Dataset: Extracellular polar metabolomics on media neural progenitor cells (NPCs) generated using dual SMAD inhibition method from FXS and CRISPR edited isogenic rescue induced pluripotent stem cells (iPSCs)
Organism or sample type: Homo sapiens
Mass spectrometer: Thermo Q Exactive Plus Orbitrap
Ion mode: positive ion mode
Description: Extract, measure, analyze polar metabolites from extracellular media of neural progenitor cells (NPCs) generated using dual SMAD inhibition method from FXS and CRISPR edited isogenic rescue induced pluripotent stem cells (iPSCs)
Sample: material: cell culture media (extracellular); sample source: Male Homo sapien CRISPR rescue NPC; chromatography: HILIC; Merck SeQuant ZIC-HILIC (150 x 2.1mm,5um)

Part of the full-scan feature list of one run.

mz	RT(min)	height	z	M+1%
105.106	11.75	1.1e5	-	-
118.091	11.75	1.1e5	-	-
150.091	11.75	5.5e4	-	-
122.086	11.75	4.9e4	-	-
208.165	11.75	3.8e4	-	-
175.119	11.75	3.6e4	-	-
87.044	11.78	4.4e4	-	-
88.080	11.78	4.0e4	-	-
272.185	11.80	4.8e4	-	-
186.076	11.80	3.8e4	-	-
105.099	11.82	8.7e4	-	-
351.937	11.82	5.9e4	-	-
196.116	11.82	4.9e4	-	-
279.101	11.82	4.0e4	-	-
208.133	11.82	4.0e4	-	-
88.073	11.85	1.1e5	-	-
118.082	11.85	9.8e4	-	-
156.102	11.85	4.2e4	-	-
249.101	11.85	3.4e4	-	-
196.097	11.85	3.4e4	-	-
126.103	11.87	4.2e5	-	-
174.102	11.87	4.8e4	-	-
161.071	11.87	4.1e4	-	-
378.900	11.87	3.7e4	-	-
168.102	11.87	3.6e4	-	-
101.060	11.90	4.0e4	-	-
133.079	11.92	4.9e4	-	-
174.076	11.92	4.7e4	-	-
178.086	11.92	3.5e4	-	-
157.170	11.92	3.3e4	-	-
278.995	11.94	7.5e4	-	-
71.061	11.94	5.9e4	-	-
219.105	11.94	4.3e4	-	-
172.169	11.94	3.5e4	-	-
141.051	11.97	3.9e5	1	10
156.042	11.97	2.7e5	-	-
105.110	11.97	6.7e4	-	-
207.017	11.99	4.9e4	-	-
178.035	11.99	4.1e4	-	-
128.143	11.99	4.1e4	-	-
